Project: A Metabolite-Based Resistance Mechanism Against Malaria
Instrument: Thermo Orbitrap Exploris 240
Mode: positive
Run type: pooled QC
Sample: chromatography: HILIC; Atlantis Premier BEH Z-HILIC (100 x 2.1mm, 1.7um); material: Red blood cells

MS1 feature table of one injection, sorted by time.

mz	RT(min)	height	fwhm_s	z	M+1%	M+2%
758.1990	17.32	6.6e4	9	-	-	-
893.4709	17.33	2.7e5	6	-	-	-
844.4407	17.33	2.5e5	11	-	-	-
844.4963	17.33	2.3e5	11	-	-	-
890.3522	17.33	1.8e5	7	-	-	-
892.8213	17.33	1.2e5	8	-	-	-
894.7027	17.33	9.7e4	6	-	-	-
843.1108	17.33	8.4e4	5	-	-	-
839.0725	17.33	7.8e4	8	-	-	-
832.2720	17.33	6.6e4	10	-	-	-
839.2206	17.33	6.3e4	6	-	-	-
151.9494	17.33	5.9e4	18	-	-	-
793.2104	17.33	5.9e4	7	-	-	-
368.2191	17.33	5.5e4	10	-	-	-
890.4111	17.35	2.4e5	7	-	-	-
894.1133	17.35	2.0e5	4	-	-	-
888.2342	17.35	1.7e5	10	-	-	-
896.2903	17.35	1.6e5	5	-	-	-
897.8778	17.35	9.0e4	6	-	-	-
800.6301	17.36	1.5e5	14	-	-	-
850.3345	17.36	9.7e4	7	-	-	-
887.4666	17.36	8.7e4	6	-	-	-
846.1096	17.36	8.4e4	8	2	126	-
887.9390	17.36	6.3e4	9	-	-	-
845.5510	17.36	6.0e4	7	-	-	-
190.9790	17.38	2.2e5	52	-	-	-
890.1737	17.38	1.1e5	13	-	-	-
850.5558	17.38	8.7e4	12	-	-	-
798.1578	17.38	7.9e4	7	-	-	-
112.0949	17.38	6.4e4	28	-	-	-
885.5768	17.40	6.8e4	9	3	98	-
760.4511	17.40	6.1e4	7	-	-	-
802.2619	17.41	1.2e5	6	-	-	-
845.8638	17.41	9.8e4	7	-	-	-
796.5243	17.41	8.0e4	5	-	-	-
780.0633	17.41	6.9e4	4	-	-	-
714.5583	17.41	6.4e4	10	-	-	-
893.7046	17.43	8.9e4	11	-	-	-
802.5238	17.43	8.3e4	6	-	-	-
779.2445	17.43	5.7e4	6	-	-	-
